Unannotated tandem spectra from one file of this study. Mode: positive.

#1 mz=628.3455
596.3186:45 431.2413:100 414.2133:10 405.2650:14 237.1347:27 183.0868:5

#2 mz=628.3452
596.3208:52 463.2671:11 431.2401:100 414.2120:4 413.2295:17 405.2617:20 297.1347:8 237.1345:31 195.1124:14

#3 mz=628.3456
628.3451:17 596.3188:47 463.2678:11 431.2402:100 413.2303:15 405.2630:21 396.2004:7 237.1345:31 211.1548:5 195.1139:18 183.0874:8

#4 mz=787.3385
787.3379:100 674.2538:55 603.2183:24 365.1818:5

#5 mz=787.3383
787.3386:100 674.2539:43 603.2181:19

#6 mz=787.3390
787.3382:100 674.2545:51 603.2171:18 365.1791:6

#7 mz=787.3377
787.3370:100 674.2536:52 603.2172:20 365.1760:5 294.1412:5

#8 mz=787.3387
787.3384:100 674.2555:49 603.2178:18 365.1811:4

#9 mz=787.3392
787.3403:100 674.2548:45 603.2193:18 415.1008:5 365.1806:7

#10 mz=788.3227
788.3231:100 675.2388:56 604.2011:18 365.1776:5

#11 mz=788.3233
788.3227:100 675.2393:65 604.2035:24 416.0855:4 365.1803:5 294.1408:3

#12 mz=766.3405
766.3380:26 564.2081:14 493.1716:13 465.1766:13 412.1134:9 394.1036:100 384.1181:10 376.0929:21 366.1085:20 348.0970:7 185.1286:7 142.0871:6

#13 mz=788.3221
788.3231:100 675.2390:60 675.2013:3 604.2014:19 390.1067:3 365.1814:8 294.1413:4

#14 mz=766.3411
766.3391:27 564.2085:10 493.1707:14 465.1761:12 412.1153:8 394.1035:100 384.1195:10 376.0924:17 366.1088:21 348.0986:8 311.0647:7 203.1390:10 185.1290:9 114.0906:7

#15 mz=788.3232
788.3220:100 675.2383:57 675.2004:3 604.2022:22 558.2002:3 390.1060:3 365.1806:8 308.1274:2 294.1449:5 282.1450:3

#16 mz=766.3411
766.3391:28 564.2081:10 493.1720:10 465.1777:14 412.1155:9 394.1034:100 384.1172:10 376.0932:21 366.1087:21 348.0982:6 311.0670:7 203.1396:7 185.1288:8 114.0921:8

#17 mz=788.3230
788.3226:100 675.2382:55 604.2019:20 390.1061:4 365.1815:8 294.1422:4 282.1448:3

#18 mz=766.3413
766.3405:24 564.2099:10 493.1723:10 465.1783:15 412.1157:10 394.1034:100 384.1203:9 376.0932:17 366.1093:22 348.0969:5 311.0674:8 203.1389:7 185.1278:6 114.0908:6

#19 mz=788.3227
788.3232:100 675.2382:59 604.2013:23 558.2005:3 416.0814:3 390.1051:3 365.1778:8 294.1440:4

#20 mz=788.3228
788.3226:100 675.2383:59 604.2035:24 390.1055:3 365.1813:8 294.1400:4

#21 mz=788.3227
788.3227:100 675.2389:56 604.2015:24 586.1952:2 558.2004:4 416.0856:3 390.1031:3 365.1794:7 294.1419:2

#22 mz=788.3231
788.3228:100 675.2382:55 604.2024:24 416.0841:3 390.1105:2 365.1788:8 294.1404:4 282.1409:2

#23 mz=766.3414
766.3406:28 564.2076:7 493.1696:13 465.1759:8 412.1148:12 394.1035:100 384.1177:9 376.0929:19 366.1086:23 348.0966:7 311.0658:7 203.1396:9 185.1280:8 142.0854:9

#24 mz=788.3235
788.3227:100 675.2379:58 604.2028:21 416.0846:3 365.1805:8 294.1398:3

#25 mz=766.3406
766.3440:26 564.2119:9 493.1714:9 465.1796:13 412.1194:11 394.1036:100 384.1183:8 376.0928:17 366.1084:19 348.0971:7 311.0685:9 203.1395:8 185.1289:9 114.0923:9

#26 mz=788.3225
788.3234:100 675.2391:60 675.1911:2 604.2030:21 558.1980:4 390.1059:3 365.1830:9 294.1431:5 282.1430:3

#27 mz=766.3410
766.3383:27 582.2239:11 493.1741:12 465.1764:10 412.1166:8 394.1036:100 384.1184:7 376.0926:20 366.1095:30 348.0965:7 311.0664:9 203.1381:8 185.1283:8 114.0913:8

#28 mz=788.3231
788.3230:100 675.2389:64 604.2003:24 365.1810:10 294.1411:4

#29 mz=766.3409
766.3405:25 564.2094:5 493.1697:15 465.1795:11 412.1159:8 394.1043:100 384.1188:8 376.0928:18 366.1094:17 203.1395:9 185.1278:6 142.0862:4 114.0915:4

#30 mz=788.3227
788.3210:100 675.2396:58 604.2013:20 365.1806:6 294.1429:4

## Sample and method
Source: Streptomyces sp.
Instrument: Shimadzu 9030 QTOF
Study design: The sample is a Streptomyces extract analysed on a Shimadzu 9030 QTOF.
Method: Shimadzu 9030 QTOF, mzXML converted with MSConvert
Dataset: 16 mzXML trial Shimadzu with raw .lcd file and mzXML converted with MSConvet (peak picking level 1-2, 32-bit, no compression)
Accession: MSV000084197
